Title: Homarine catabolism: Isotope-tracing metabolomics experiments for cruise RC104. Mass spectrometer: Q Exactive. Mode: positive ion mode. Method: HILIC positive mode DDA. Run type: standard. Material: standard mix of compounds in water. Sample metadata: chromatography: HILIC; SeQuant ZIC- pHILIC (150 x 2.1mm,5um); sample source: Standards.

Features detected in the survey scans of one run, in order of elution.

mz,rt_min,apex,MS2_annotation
151.061,2.68,5.9e4,
107.967,2.78,9.2e4,
123.055,2.88,3.3e6,C6H6N2O [M+H]+
171.014,3.05,6.7e4,
69.045,3.17,5.1e4,
122.027,3.24,4.9e4,
127.050,3.26,3.1e4,
384.219,3.31,3.2e5,
215.142,3.31,9.4e4,
361.143,3.31,5.4e4,
150.553,3.31,3.0e4,
168.990,3.33,1.9e5,
314.991,3.33,7.5e4,
338.067,3.33,6.6e4,
192.066,3.33,5.5e4,
323.195,3.33,3.9e4,
184.964,3.35,3.1e4,
285.098,3.35,3.0e4,
150.110,3.37,3.4e4,
150.111,3.42,4.4e4,
135.054,3.44,6.4e4,
67.042,3.44,3.4e4,
208.983,3.44,3.3e4,
148.062,3.44,3.0e4,
152.077,3.47,8.3e4,
108.043,3.47,6.4e4,
150.174,3.49,8.9e4,
60.064,3.49,5.9e4,
210.017,3.51,5.3e4,
253.968,3.51,4.1e4,
133.051,3.51,3.9e4,
150.077,3.53,6.3e7,
151.074,3.53,1.2e6,
94.040,3.53,5.4e4,
64.016,3.55,1.1e5,
123.067,3.55,9.1e4,
105.043,3.55,4.4e4,
149.603,3.58,9.4e4,
150.553,3.58,8.9e4,
94.045,3.62,6.5e4,
150.044,3.62,4.8e4,
332.948,3.67,3.1e4,
149.981,3.71,5.7e4,
235.129,3.71,5.0e4,
402.176,3.71,5.0e4,
227.973,3.71,3.2e4,
397.056,3.74,3.1e4,
190.071,3.76,9.5e4,C7H12NO5+
420.132,3.76,6.4e4,
186.947,3.78,1.5e5,
210.023,3.78,6.0e4,
233.099,3.78,5.2e4,
158.045,3.78,2.9e4,
252.109,3.81,5.1e4,
350.904,3.81,3.2e4,
373.980,3.81,3.2e4,
202.921,3.83,3.1e4,
146.081,3.85,2.1e5,
190.045,3.85,4.5e4,
76.040,3.88,3.9e4,
118.123,4.07,2.9e4,
156.998,4.09,5.0e4,
128.954,4.61,2.2e5,
107.967,4.61,9.4e4,
144.927,4.63,5.7e4,
203.102,4.82,2.8e4,
248.160,4.85,3.1e4,
130.050,4.89,2.7e4,
268.104,4.94,1.3e7,
239.952,4.94,3.5e4,
269.101,4.96,2.1e5,
290.085,4.96,4.3e4,
119.035,4.96,3.0e4,
136.062,5.01,1.6e6,
286.960,5.06,8.9e4,
199.111,5.06,4.7e4,
137.059,5.06,3.0e4,
479.191,5.08,8.6e4,
154.053,5.11,2.0e5,
333.112,5.11,6.6e4,
423.165,5.11,4.1e4,
421.149,5.11,3.9e4,
227.117,5.11,3.1e4,
645.204,5.11,3.0e4,
170.949,5.11,2.7e4,
310.036,5.13,7.8e4,
311.130,5.13,5.8e4,
356.188,5.16,7.1e5,
201.127,5.16,1.6e5,
196.001,5.16,4.2e4,
154.975,5.18,1.9e5,
178.051,5.18,5.5e4,
302.934,5.18,3.0e4,
309.180,5.21,3.7e4,
163.133,5.40,1.2e5,
98.072,5.56,3.2e4,
172.883,5.61,6.4e4,
219.035,5.61,4.3e4,
195.959,5.61,2.8e4,
176.092,5.66,5.8e4,
132.066,5.68,1.7e5,C5H10NO3+
176.029,5.71,4.4e4,
76.040,5.71,4.0e4,
163.133,5.82,1.2e5,
138.140,5.82,4.2e4,
127.063,5.92,1.2e5,
143.081,5.94,2.9e4,
213.090,5.96,1.3e5,
258.148,5.96,5.5e4,
447.155,6.03,3.7e4,
126.022,6.05,6.9e4,
138.025,6.05,4.3e4,
424.079,6.05,4.3e4,
138.474,6.05,3.9e4,
470.231,6.05,3.2e4,
296.974,6.05,3.1e4,
211.996,6.08,1.8e5,
163.133,6.08,1.3e5,
168.032,6.08,5.6e4,
235.072,6.08,4.8e4,
227.970,6.08,3.8e4,
190.014,6.10,2.0e5,
138.475,6.10,8.1e4,
401.003,6.10,5.1e4,
144.065,6.10,4.9e4,
139.052,6.12,1.8e5,
137.969,6.12,7.2e4,
125.991,6.12,4.2e4,
95.069,6.12,3.1e4,
479.141,6.12,3.1e4,
196.108,6.14,2.7e5,
138.055,6.16,5.0e7,
150.128,6.16,2.8e5,C10H16N+
119.060,6.16,9.1e4,
64.016,6.16,8.0e4,
93.058,6.16,4.2e4,
250.051,6.16,3.0e4,
94.066,6.19,4.3e5,
126.057,6.19,9.0e4,
137.637,6.19,7.8e4,
125.992,6.19,5.6e4,
96.045,6.19,5.3e4,
171.124,6.19,4.8e4,
125.701,6.19,4.6e4,
456.065,6.19,4.6e4,
126.432,6.19,3.5e4,
138.141,6.21,8.8e4,
164.022,6.21,4.1e4,
126.066,6.23,3.5e7,
127.063,6.23,3.8e5,
252.122,6.23,8.4e4,
251.125,6.25,4.0e6,
109.040,6.25,1.5e5,
138.025,6.27,3.9e4,
267.058,6.27,3.8e4,
126.040,6.27,3.3e4,
148.048,6.29,4.5e5,
184.119,6.29,6.1e4,
61.040,6.29,3.2e4,
108.056,6.31,1.0e5,C5H6N3+
289.040,6.34,7.7e4,
128.070,6.34,6.9e4,
170.030,6.34,5.6e4,
189.075,6.36,2.8e4,
84.058,6.38,3.8e4,
126.141,6.38,2.7e4,
139.052,6.41,7.2e4,
104.058,6.56,3.8e4,
105.045,6.56,3.6e4,
149.115,6.56,3.4e4,
84.058,6.56,3.3e4,
247.155,6.59,4.7e4,
105.013,6.59,4.4e4,
138.043,6.59,3.8e4,
122.025,6.59,2.8e4,
144.081,6.61,1.1e5,
122.096,6.65,1.1e7,
103.055,6.65,5.2e5,
148.112,6.65,2.8e5,C10H14N+
118.065,6.68,1.5e6,
146.096,6.68,3.0e5,
144.081,6.70,9.6e4,
105.070,6.72,1.6e7,
119.069,6.74,1.2e5,
91.042,6.74,5.4e4,
101.108,6.74,4.2e4,
147.100,6.74,3.2e4,
105.127,6.76,3.5e4,
95.050,6.81,2.9e4,
123.093,6.83,3.8e4,
258.135,6.85,5.3e5,C13H16N5O+
107.967,6.85,7.9e4,
104.058,6.85,3.2e4,
144.081,6.88,8.7e4,
160.031,6.90,5.1e4,
105.043,6.90,3.7e4,
84.058,6.90,2.9e4,
225.207,6.91,5.4e4,C12H25N4+
150.077,6.93,1.3e6,
268.104,6.93,3.2e5,
